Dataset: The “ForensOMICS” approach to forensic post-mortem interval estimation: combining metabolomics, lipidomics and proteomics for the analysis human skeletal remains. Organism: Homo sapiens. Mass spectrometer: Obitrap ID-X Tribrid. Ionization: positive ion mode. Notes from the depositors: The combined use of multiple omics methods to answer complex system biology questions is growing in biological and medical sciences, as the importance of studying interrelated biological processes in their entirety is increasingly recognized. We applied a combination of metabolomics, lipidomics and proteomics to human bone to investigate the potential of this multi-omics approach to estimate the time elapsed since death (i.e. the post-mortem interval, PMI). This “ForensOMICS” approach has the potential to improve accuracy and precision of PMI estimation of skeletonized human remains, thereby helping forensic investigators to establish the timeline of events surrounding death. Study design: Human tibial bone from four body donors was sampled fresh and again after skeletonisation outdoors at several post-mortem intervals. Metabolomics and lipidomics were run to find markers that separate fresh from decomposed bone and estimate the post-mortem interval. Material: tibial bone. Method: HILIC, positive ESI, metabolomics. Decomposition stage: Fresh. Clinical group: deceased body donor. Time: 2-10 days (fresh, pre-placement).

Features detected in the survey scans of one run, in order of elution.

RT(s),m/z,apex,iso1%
504,689.9916,1.6e5,-
504,608.3835,1.5e5,-
504,497.2344,1.3e5,-
504,333.2235,1.3e5,-
504,748.5353,1.3e5,-
504,668.3355,1.2e5,-
504,327.2003,1.2e5,-
504,444.2080,1.1e5,-
504,594.4438,1.1e5,-
504,173.4616,1.0e5,-
504,731.9580,9.4e4,-
504,293.1575,8.4e4,-
504,709.9453,8.1e4,-
504,538.0095,7.8e4,-
504,563.0676,7.8e4,-
504,493.6492,7.8e4,103
504,592.4177,7.7e4,-
504,799.5547,7.5e4,-
504,814.5739,7.0e4,-
504,552.4810,6.3e4,-
504,143.9585,5.9e4,-
505,463.1905,2.8e5,27
505,117.7252,1.9e5,-
505,118.4479,1.9e5,-
506,441.2084,3.8e5,16
506,156.0415,2.9e5,-
506,176.1387,2.3e5,-
506,400.1821,8.4e4,-
506,769.5448,1.8e5,-
506,623.9526,1.5e5,-
506,173.4593,1.5e5,-
506,792.0591,1.5e5,-
506,271.1756,1.4e5,-
506,328.2320,6.8e4,-
506,396.1869,6.0e4,-
507,226.1542,3.5e5,13
507,904.6906,8.1e4,-
507,118.1019,1.5e5,-
507,118.4502,9.1e4,-
507,731.4572,8.5e4,-
507,372.2350,8.3e4,-
507,117.7230,8.3e4,-
507,372.2587,7.8e4,-
507,797.9980,7.5e4,-
507,753.9715,7.1e4,-
507,621.3912,6.4e4,76
507,535.9004,6.0e4,79
508,548.7260,7.1e4,-
508,577.3655,6.0e4,-
509,857.5972,7.6e4,-
509,537.6755,7.5e4,-
509,726.0208,2.8e5,-
509,615.9550,2.7e5,-
509,200.1135,2.1e5,-
509,505.3887,1.9e5,39
509,667.4771,1.9e5,-
509,704.5092,1.7e5,-
509,645.9662,1.7e5,-
509,527.9030,1.3e5,-
509,354.2130,1.3e5,-
509,283.1742,1.3e5,-
509,216.1447,1.3e5,-
509,665.9194,1.0e5,-
509,709.4438,1.0e5,82
509,836.0857,9.5e4,-
509,643.9060,9.3e4,-
509,376.1954,9.3e4,-
509,690.4936,9.2e4,-
509,491.3731,8.7e4,-
509,555.3523,8.1e4,-
509,705.3201,8.1e4,53
509,511.3263,7.9e4,-
509,478.9740,7.5e4,-
509,357.2125,7.3e4,-
509,880.1122,7.2e4,-
509,596.3769,7.2e4,-
509,401.2611,7.0e4,-
509,477.3089,7.0e4,-
509,712.5064,6.7e4,-
509,416.2847,6.6e4,-
509,621.7691,6.4e4,-
509,581.7009,6.4e4,-
509,861.6679,6.1e4,-
509,964.7111,6.1e4,-
509,178.0856,6.0e4,-
510,337.1861,5.9e4,-
511,200.1387,1.5e5,-
512,512.2452,8.5e4,39
512,384.2349,6.5e4,-
513,681.9935,2.4e5,-
513,557.9129,1.4e5,-
513,631.2784,1.2e5,-
513,712.0040,1.2e5,-
513,522.9989,1.1e5,-
513,413.2499,1.0e5,-
513,192.1376,7.6e4,-
513,300.2005,7.2e4,-
513,508.3242,7.1e4,-
513,828.3372,7.0e4,-
513,370.1717,6.8e4,-
